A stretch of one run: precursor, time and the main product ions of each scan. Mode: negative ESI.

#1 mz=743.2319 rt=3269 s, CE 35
Mass,rel. int.
257.1496,5
269.1125,16
275.2385,8
309.1006,4
473.1708,5
545.2174,100
563.2654,27
566.6797,7
567.3487,31
625.2308,4
643.3727,3
663.3100,3
681.2501,3
683.3865,7
695.3705,4
698.6218,4
699.3829,33
707.3736,19
713.1178,3
725.2890,25

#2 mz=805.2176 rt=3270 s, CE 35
Mass,rel. int.
567.4878,4
571.5375,3
587.6274,3
595.0483,4
628.4127,6
667.2148,4
674.7718,4
713.5436,4
743.3735,5
744.1638,6
745.4304,3
759.1174,5
760.6978,12
761.4568,100
773.3480,5
775.3762,4
786.4033,14
787.3755,13

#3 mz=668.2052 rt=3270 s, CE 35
Mass,rel. int.
219.0408,22
220.0953,8
291.9838,13
293.2031,5
296.2191,12
297.2566,7
307.2224,11
308.1794,15
310.2343,9
311.1711,87
312.2177,36
323.2046,44
324.1963,20
325.2488,33
326.2870,18
327.2068,9
337.1617,91
338.2593,60
341.2313,11
342.2581,6
355.2028,47
356.2220,23
477.2322,5
490.9999,5
517.3122,18
518.3486,27
623.1568,8
624.4431,6
636.7230,6
637.3286,60
638.3887,100
639.3492,9
640.3869,10
649.2767,38
650.3201,68
652.3613,5

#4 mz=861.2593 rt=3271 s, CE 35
Mass,rel. int.
283.2493,3
309.3189,4
315.1531,4
325.2426,5
327.1106,10
339.3237,7
341.1055,4
344.1693,4
359.2325,17
373.1245,5
383.1526,11
401.2318,7
443.1351,46
457.1971,5
471.2208,3
503.2747,100
517.3058,9
551.3291,6
817.2737,4
829.1915,13
843.3742,7

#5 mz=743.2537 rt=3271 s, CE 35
Mass,rel. int.
257.1512,10
269.1924,17
275.1971,12
309.1455,11
513.4465,3
545.3106,100
563.3397,21
567.1942,66
625.3772,10
643.4299,8
681.2437,4
683.2371,9
695.4475,5
699.3466,42
707.2323,38
713.3299,4
725.3345,51

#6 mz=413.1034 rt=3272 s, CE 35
Mass,rel. int.
162.9398,100
194.0324,4
209.1121,12
243.7714,4
267.0124,3
313.0571,5
325.1154,3
333.1154,6
351.3503,6
367.1233,11
369.1128,43
392.1982,4
394.7893,7
395.4132,11

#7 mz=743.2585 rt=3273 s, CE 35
Mass,rel. int.
256.9823,8
269.0829,20
275.1790,20
291.2550,4
309.2579,8
473.2352,6
545.2607,100
563.2943,31
567.2476,61
625.2677,9
641.4211,4
643.3550,5
681.3603,7
683.3361,11
695.3572,7
699.3644,37
707.2735,43
713.4431,4
724.6747,5
725.3300,52

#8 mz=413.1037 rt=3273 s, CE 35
Mass,rel. int.
136.9553,4
163.0027,100
194.0916,3
206.9411,3
209.1319,19
239.0679,3
268.9926,4
283.1468,3
322.2131,4
333.0920,5
335.3908,4
351.1746,6
353.0416,5
367.1969,11
369.0074,41
395.2169,15

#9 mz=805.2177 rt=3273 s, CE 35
Mass,rel. int.
311.1570,4
508.9741,3
510.3937,8
637.1161,4
655.2407,5
667.2695,4
674.4970,5
745.3746,10
759.2892,4
761.2371,100
765.4687,4
769.5080,7
770.7137,6
775.6134,8
785.1166,3
786.1783,6
787.3219,9

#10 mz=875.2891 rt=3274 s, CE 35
Mass,rel. int.
257.1249,14
275.1847,22
288.9822,8
291.2557,10
291.8850,4
293.2455,11
307.2518,21
308.3346,17
309.2248,43
373.3602,7
395.2735,10
497.2850,14
509.3632,7
517.4083,7
518.2690,25
521.6190,8
566.3187,21
567.2408,29
568.3558,18
569.4252,17
582.4696,4
599.2499,17
600.3370,58
601.2375,100
615.3458,4
617.3703,6
729.3554,10
745.3338,16
746.5007,43
747.4422,71
833.2275,23
841.0845,5
845.3866,6
847.5075,16
858.2941,57
859.3297,80

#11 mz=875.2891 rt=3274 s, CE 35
Mass,rel. int.
257.0193,9
275.1687,24
289.1561,3
291.1756,18
292.3303,12
307.1333,43
308.1040,7
309.1590,14
323.2426,4
324.1774,5
357.3906,3
358.2260,3
373.0519,6
435.1592,7
517.2516,29
518.2145,4
565.2447,10
566.2021,11
567.2916,28
568.3623,5
599.2078,100
600.2854,36
601.3632,6
714.4449,5
727.1912,6
745.2446,58
746.3685,37
747.6301,4
830.3468,3
831.9702,7
839.1830,3
857.2672,53
858.2726,29

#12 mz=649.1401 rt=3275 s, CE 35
Mass,rel. int.
473.4708,11
487.2736,3
526.5363,4
589.3633,4
605.2626,100
630.9750,8

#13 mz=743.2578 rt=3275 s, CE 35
Mass,rel. int.
256.9788,12
269.0792,10
275.0667,14
309.0862,12
473.2398,3
545.2424,100
549.2252,4
563.3793,52
566.5871,12
567.3264,80
625.3118,12
643.4123,12
663.2023,6
681.0711,6
681.7149,3
683.0411,12
695.3419,13
698.8743,6
699.4755,35
707.3351,54
713.2858,3
725.3172,65

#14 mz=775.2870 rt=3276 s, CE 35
Mass,rel. int.
309.1009,7
567.2530,14
655.2574,6
725.1889,6
730.9078,5
731.5713,5
743.2816,100
756.4015,3
757.3859,15

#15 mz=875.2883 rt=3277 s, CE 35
Mass,rel. int.
257.0313,15
275.1687,29
291.1992,24
293.3313,9
307.2202,32
308.0534,11
309.1799,26
323.2042,4
337.2257,6
358.3253,5
436.7305,5
486.3377,4
497.2567,16
517.4561,10
518.3978,15
521.2661,14
523.5655,4
557.4903,7
566.2794,6
567.3134,38
568.2780,13
569.3783,16
599.1659,18
600.2261,91
601.2900,100
617.3091,5
729.4155,6
745.3730,8
746.3433,69
747.3925,68
824.5634,3
833.3629,6
846.3570,4
847.4490,14
858.2669,40
859.4335,81

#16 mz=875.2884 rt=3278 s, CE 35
Mass,rel. int.
257.1635,6
275.1500,20
289.2664,6
291.2377,23
307.1587,30
309.2260,8
323.1013,8
357.3819,4
365.1727,5
383.2247,3
437.2722,5
469.2391,3
517.3171,12
549.4185,6
565.1608,11
566.1452,4
567.2958,31
581.1866,3
598.3774,10
599.1994,100
727.4169,6
744.3129,16
745.3571,69
830.2208,3
831.4393,9
856.3157,13
857.3732,51

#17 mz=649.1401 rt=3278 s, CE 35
Mass,rel. int.
473.4524,11
589.3433,7
605.2292,100
626.8203,4
630.6796,7

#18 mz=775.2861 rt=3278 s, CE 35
Mass,rel. int.
567.2934,19
576.3159,4
681.4276,4
695.5143,7
725.2827,3
743.2079,100
757.1856,11

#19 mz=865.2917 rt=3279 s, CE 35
Mass,rel. int.
311.1114,88
312.2138,11
342.3948,4
343.2715,6
357.1807,44
358.2438,8
397.3187,4
411.1759,23
412.3954,3
491.4745,4
503.3283,4
505.2984,75
506.4568,22
507.3835,19
508.3779,5
517.3038,24
518.3140,12
521.2061,3
535.2896,46
536.2852,13
539.1544,6
553.2919,100
554.3139,30
697.4117,4
703.2840,4
817.4211,6
847.3494,4

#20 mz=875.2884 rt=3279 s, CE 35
Mass,rel. int.
257.0511,20
257.9488,4
275.1535,33
276.1458,6
290.7430,9
292.3331,16
293.2553,17
307.1470,43
308.1346,14
309.1535,31
325.0876,6
327.3190,5
420.3438,5
497.2867,6
517.2927,6
518.2130,8
565.0740,9
566.1522,10
567.3215,18
568.2850,16
569.1801,14
582.2820,9
599.3971,59
600.2567,100
601.2570,82
617.4108,4
729.2459,5
745.5039,26
746.3818,97
747.4155,52
794.9892,5
832.3167,14
833.0840,9
854.3398,6
858.2282,85
859.2824,70

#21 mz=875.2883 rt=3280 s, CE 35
Mass,rel. int.
257.0987,9
275.1357,21
291.2376,33
306.2422,6
307.0240,36
309.2164,11
323.2207,10
357.3725,3
417.2703,3
517.2209,5
521.3688,3
549.2394,4
565.1852,10
566.2244,3
567.3691,35
581.2579,7
598.5854,27
599.2621,100
600.3939,3
727.3581,8
744.5464,26
745.3298,66
830.3942,8
831.2454,9
844.0355,3
856.4111,22
857.4128,64

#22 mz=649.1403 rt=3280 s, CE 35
Mass,rel. int.
473.3223,7
603.4211,4
605.2032,100
627.0880,10
630.6387,3

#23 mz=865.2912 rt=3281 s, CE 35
Mass,rel. int.
311.1108,78
312.1221,13
341.3238,3
343.1404,7
357.2211,41
358.1909,12
397.1243,3
411.1946,25
412.3334,8
505.2975,94
506.3326,40
507.2884,19
508.4523,6
517.2705,30
518.2473,9
521.2328,5
535.2835,60
536.3204,21
539.4036,4
540.4066,4
553.2157,100
554.2452,40
817.3785,3
820.3729,4
821.5766,3
847.5259,4
848.3976,7

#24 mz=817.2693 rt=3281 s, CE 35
Mass,rel. int.
379.2731,5
475.1848,3
490.7108,4
491.3218,9
508.3604,9
509.3147,41
541.1794,3
542.4875,5
543.3085,14
745.4066,12
765.3543,6
773.3636,8
781.3299,5
798.4888,19
799.4352,100

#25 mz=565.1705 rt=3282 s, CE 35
Mass,rel. int.
269.1907,4
270.1658,7
271.2134,21
309.3095,4
314.1671,12
315.2690,25
324.1946,4
342.1258,7
355.1331,4
357.2522,4
367.8835,9
369.1557,55
385.1868,24
386.1812,25
473.2878,3
491.3455,35
503.2728,9
505.3252,10
521.3817,12
535.2853,100
547.1785,10

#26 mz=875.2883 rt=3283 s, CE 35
Mass,rel. int.
257.1056,8
275.0785,18
291.1682,36
306.1053,5
307.1823,38
308.3207,4
309.1471,8
323.3091,9
469.1797,4
549.2926,3
565.2291,8
566.4315,7
567.2352,34
581.2813,7
598.1715,19
599.1953,100
600.2286,4
615.2398,3
713.2812,3
727.2307,7
744.4612,24
745.3989,70
830.3954,6
831.2414,8
856.2576,12
857.3933,56

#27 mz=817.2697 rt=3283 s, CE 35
Mass,rel. int.
379.3312,4
457.0107,3
491.3128,12
508.4275,14
509.2560,43
541.3646,3
542.3367,3
543.2535,20
745.3027,6
755.2984,3
764.8880,3
773.2891,4
781.3431,5
798.4937,33
799.2950,100

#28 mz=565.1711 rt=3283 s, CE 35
Mass,rel. int.
256.1524,4
269.1646,6
270.3010,7
271.2034,21
312.2695,3
314.2544,11
315.2441,30
324.0692,8
342.0165,5
355.2034,3
357.1290,4
368.1131,7
369.2500,56
385.1321,24
386.2223,25
473.2997,5
491.3250,40
503.2795,5
505.2982,10
517.2930,5
521.3764,14
535.3190,100
547.1431,14

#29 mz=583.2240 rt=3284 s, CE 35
Mass,rel. int.
213.1545,3
257.1568,12
275.2676,7
291.1154,8
307.2047,4
309.1462,100
565.3879,6

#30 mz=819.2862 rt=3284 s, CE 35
Mass,rel. int.
256.9433,4
379.2828,8
457.1314,4
491.2150,13
508.4504,9
509.2809,34
510.2496,9
511.3362,5
524.3652,4
525.3405,10
542.1983,27
543.2301,100
544.1370,7
637.0820,5
746.2224,7
782.3497,4
800.3137,56
801.2979,57

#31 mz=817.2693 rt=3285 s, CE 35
Mass,rel. int.
379.2028,4
491.3312,13
507.5983,4
508.2591,9
509.2354,39
525.0079,4
542.2379,5
543.2233,19
745.3395,8
765.3637,3
773.3384,3
781.3455,10
798.3177,26
799.4004,100

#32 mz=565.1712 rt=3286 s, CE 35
Mass,rel. int.
269.0752,10
270.0909,9
271.1045,22
308.9666,4
312.2872,7
314.1168,11
315.1804,30
324.1364,4
342.0108,8
355.2325,5
368.2723,7
369.1884,59
385.1545,30
386.0774,23
473.2918,5
491.2124,34
503.2498,7
505.3223,6
517.2680,3
521.3873,11
535.2414,100
547.3644,11

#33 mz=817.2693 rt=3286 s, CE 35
Mass,rel. int.
379.1460,7
447.2548,4
490.3016,3
491.2853,14
492.2891,4
508.3530,9
509.2415,34
510.2144,13
511.2729,3
524.1677,3
525.2631,11
542.2989,29
543.2017,100
544.2126,8
545.1549,3
746.2856,6
775.2640,6
782.3553,4
783.2803,3
800.3308,60
801.3643,50

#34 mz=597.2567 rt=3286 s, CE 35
Mass,rel. int.
255.0967,6
421.4364,6
475.1160,7
481.4143,3
505.5571,4
511.1484,3
517.4140,5
519.2012,12
523.2579,4
533.5698,3
541.3148,42
551.0809,3
551.8810,3
553.1967,10
579.3420,100

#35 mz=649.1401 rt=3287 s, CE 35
Mass,rel. int.
303.2599,5
311.3622,3
332.8942,4
347.3413,3
431.1339,7
446.3876,5
473.5131,15
474.4122,12
520.2828,3
553.4628,4
556.3623,4
566.9210,4
589.2466,6
603.8420,4
605.3559,47
606.3075,100
621.2805,4
630.6636,5
631.5269,10
632.3376,8

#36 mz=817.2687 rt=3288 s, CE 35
Mass,rel. int.
379.3009,6
413.1435,4
457.2850,5
490.2471,5
491.2508,16
508.2944,8
509.1951,37
510.2029,15
511.2323,5
524.4550,5
525.3170,11
542.2162,27
543.2126,100
544.2466,4
545.1696,4
746.3631,6
747.3753,3
782.4194,4
783.3492,4
800.2994,79
801.3928,51

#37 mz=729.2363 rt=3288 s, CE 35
Mass,rel. int.
227.2658,5
309.1596,10
357.2349,8
365.1823,4
403.2073,3
415.2405,4
437.2778,7
451.3299,3
475.3096,77
523.4496,7
545.3165,60
563.0789,8
583.1507,9
587.4566,4
597.4991,4
601.3901,6
608.5010,6
623.2991,5
635.5480,4
641.3975,4
643.2984,7
661.1546,6
666.3943,5
667.4390,34
669.1356,4
681.8102,6
683.3270,10
685.1334,100
686.6266,4
691.8638,14
693.1699,11
694.3625,5
699.3539,8
706.7627,6
710.2440,4
711.3834,18

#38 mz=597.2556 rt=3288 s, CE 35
Mass,rel. int.
192.9554,4
213.1203,4
259.0878,6
309.1304,5
337.1035,5
338.8531,5
383.4309,6
389.7125,9
400.2613,5
407.8083,7
411.3649,4
421.4925,14
422.1274,5
431.2267,4
451.1998,5
453.1650,15
459.7386,4
463.2832,7
474.5163,4
475.5066,11
479.3824,20
481.3282,9
517.5294,6
519.2728,80
521.4222,14
537.3563,10
541.2727,100
549.2405,5
551.3045,14
552.3569,5
553.3734,41
565.4249,17
566.6546,8
575.9599,7
579.3542,95
587.3327,8

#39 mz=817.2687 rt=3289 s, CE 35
Mass,rel. int.
490.4962,3
491.2751,10
508.1898,5
509.2104,35
510.3243,8
542.2399,11
543.2582,17
745.3021,8
781.2288,5
799.3184,100
800.2887,40

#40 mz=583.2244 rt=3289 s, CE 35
Mass,rel. int.
181.0268,5
256.9520,13
275.1550,23
290.9798,4
307.3016,4
309.1392,100
538.8203,7
565.3585,6

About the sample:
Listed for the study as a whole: Petroselinum crispum, blank sample
Mass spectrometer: LTQ-FT (Thermo Fisher Scientific)
This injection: organism: Petroselinum crispum; cultivar: Paramount; treatment: cultivation shelf grown, 15N labeled
Dataset: LC-MS analysis of parsley
Repository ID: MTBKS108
